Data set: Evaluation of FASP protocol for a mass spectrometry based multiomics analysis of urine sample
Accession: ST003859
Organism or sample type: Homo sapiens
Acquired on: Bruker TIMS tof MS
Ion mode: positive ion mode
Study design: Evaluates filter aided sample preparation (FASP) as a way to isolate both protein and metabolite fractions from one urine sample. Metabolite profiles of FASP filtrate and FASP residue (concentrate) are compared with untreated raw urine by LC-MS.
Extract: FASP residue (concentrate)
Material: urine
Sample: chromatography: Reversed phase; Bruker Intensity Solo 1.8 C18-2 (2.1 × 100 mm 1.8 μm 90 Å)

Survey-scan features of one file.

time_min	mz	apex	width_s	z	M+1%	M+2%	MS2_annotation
8.62	288.2142	1.7e4	6	1	19	-	C15H30NO4+
8.63	300.2141	9.6e4	8	1	21	3	CAR 9:1, C16H29NO4 [M+H]+
8.65	131.0479	2.0e4	8	1	13	-	C9H7O+
8.66	206.0793	2.3e4	7	1	15	-	C11H12NO3+
8.66	313.1616	1.3e4	7	-	-	-
8.67	281.1470	3.7e4	7	1	19	-	C14H21N2O4+
8.69	276.1569	1.3e4	8	1	17	-	C16H22NO3+
8.71	450.1718	2.2e4	8	1	24	-
8.72	331.2237	2.5e4	7	-	-	-	C21H31O3+
8.72	507.2544	2.3e4	7	1	30	-
8.72	489.2436	1.5e4	6	1	29	-
8.73	326.1932	5.8e4	6	-	-	-	CAR 10:3;O, C17H27NO5 [M+H]+
8.73	313.2147	2.4e4	7	-	-	-
8.74	239.1369	3.1e4	7	1	16	-	C12H19N2O3+
8.74	235.1672	1.5e4	8	1	16	-	C15H23O2+
8.75	469.2002	1.2e4	8	1	24	-
8.76	327.1966	1.2e4	6	1	19	-
8.77	336.2139	1.6e4	6	1	21	5
8.79	299.1249	9.6e4	9	1	21	3	C18H19O4+
8.79	281.1147	5.8e4	9	1	23	3	C18H17O3+
8.79	497.1373	1.9e4	9	1	29	10
8.79	344.2399	1.9e4	6	1	19	-
8.79	263.1042	1.2e4	9	1	26	-
8.79	492.1821	1.2e4	8	1	32	6
8.82	257.1878	1.5e4	8	1	19	-
8.82	519.2155	1.5e4	8	1	28	-
8.83	356.2399	2.4e4	8	1	21	3
8.84	302.2296	7.5e5	7	1	22	3
8.84	243.1569	1.9e4	7	1	17	-
8.84	302.7205	1.4e4	5	-	-	-
8.86	454.2030	3.8e4	10	1	24	5	C22H32NO9+
8.87	321.2030	5.8e4	8	1	23	4
8.87	303.1926	4.4e4	8	1	21	-
8.87	497.2337	4.4e4	8	1	26	-
8.87	479.2233	2.8e4	8	1	29	-	C25H35O9+
8.87	285.1821	1.4e4	9	-	-	-
8.89	330.2243	1.8e4	6	-	-	-
8.90	231.1392	4.3e4	5	1	17	5	C12H23O2S+
8.90	248.1656	2.9e4	5	1	15	5
8.91	347.2184	5.4e4	7	1	24	-	C21H31O4+
8.91	365.2288	3.5e4	7	1	22	-	C21H33O5+
8.91	329.2080	1.8e4	7	-	-	-
8.93	314.2297	1.6e5	7	1	22	3	CAR 10:1, C17H31NO4 [M+H]+
8.96	329.1718	1.7e4	7	1	21	-
8.96	349.2338	1.3e4	8	1	26	6
8.97	543.2750	3.8e4	8	1	27	7	C27H43O11+
8.97	331.2241	2.0e4	8	1	26	-	C21H31O3+
8.98	346.2555	1.6e4	6	1	24	-	CAR 11:0;O, C18H35NO5 [M+H]+
8.99	312.2141	8.8e4	6	1	22	-	CAR 10:2, C17H29NO4 [M+H]+
9.01	425.1379	1.6e4	7	1	18	-
9.01	267.1203	1.4e4	7	1	14	-
9.04	464.1871	2.5e5	10	1	30	6	C23H30NO9+
9.09	344.2398	1.2e4	6	1	22	-	CAR 11:1;O, C18H33NO5 [M+H]+
9.10	246.2404	2.5e4	5	1	20	-	C14H32NO2+
9.10	255.2085	2.0e4	8	1	26	-
9.12	338.2293	4.8e4	6	1	26	3	CAR 12:3, C19H31NO4 [M+H]+
9.12	504.2760	1.2e4	6	1	29	8
9.13	457.2001	3.7e4	8	1	29	5
9.13	399.1976	3.5e4	8	1	26	5
9.13	356.2398	3.5e4	8	1	23	-	CAR 12:2;O, C19H33NO5 [M+H]+
9.13	223.1672	3.4e4	8	1	16	-	C14H23O2+
9.13	259.1881	3.1e4	8	1	17	-
9.13	241.1776	1.7e4	8	1	19	-	C14H25O3+
9.13	417.2080	1.6e4	9	1	23	5
9.13	435.2185	1.6e4	8	1	22	5
9.13	513.2945	1.5e4	5	1	28	9
9.14	402.2813	3.4e4	5	1	22	4
9.14	312.2141	2.1e4	5	-	-	-
9.16	314.2294	3.7e5	9	1	24	3	CAR 10:1, C17H31NO4 [M+H]+
9.18	560.3015	1.4e4	5	1	29	-	C27H46NO11+
9.19	525.2645	5.4e4	10	-	-	-
9.19	349.2340	2.8e4	5	1	22	-	C21H33O4+
9.19	565.2566	1.7e4	10	1	32	8
9.19	313.2138	1.2e4	5	-	-	-
9.19	301.2134	1.2e4	10	-	-	-	C20H29O2+
9.20	331.2235	2.2e4	9	1	24	-	C21H31O3+
9.22	342.1702	2.1e4	5	1	22	7
9.25	541.2592	5.2e4	10	1	28	-	C27H41O11+
9.27	526.2657	1.8e4	10	-	-	-
9.27	507.2541	1.5e4	10	-	-	-
9.30	411.1587	1.2e4	8	-	-	-	C18H28NaO9+
9.33	358.2552	2.0e5	6	1	26	3
9.33	365.2287	7.9e4	10	1	22	4
9.33	347.2183	5.1e4	10	1	24	-	C21H31O4+
9.33	329.2080	2.7e4	10	-	-	-	C21H29O3+
9.33	563.2410	1.8e4	9	1	30	-
9.33	325.1038	1.5e4	9	1	22	-
9.37	465.2440	3.5e4	8	1	25	5
9.38	447.2334	1.8e4	9	1	29	-	C25H35O7+
9.39	464.1872	3.7e4	8	1	26	5	C23H30NO9+
9.39	288.1567	2.8e4	8	1	19	-	C17H22NO3+
9.39	257.1545	1.7e4	5	1	16	10	C14H25O2S+
9.39	274.1812	1.6e4	5	1	16	6	C14H28NO2S+
9.40	602.2938	1.4e4	8	1	41	12
9.43	253.1928	1.3e4	8	1	21	-
9.43	527.2801	1.2e4	7	1	35	8
9.44	429.2232	2.5e4	8	1	29	6
9.44	271.2032	1.9e4	9	-	-	-
9.46	316.2454	1.2e5	6	1	23	3	CAR 10:0, C17H33NO4 [M+H]+
9.55	285.1785	4.3e4	8	1	18	-
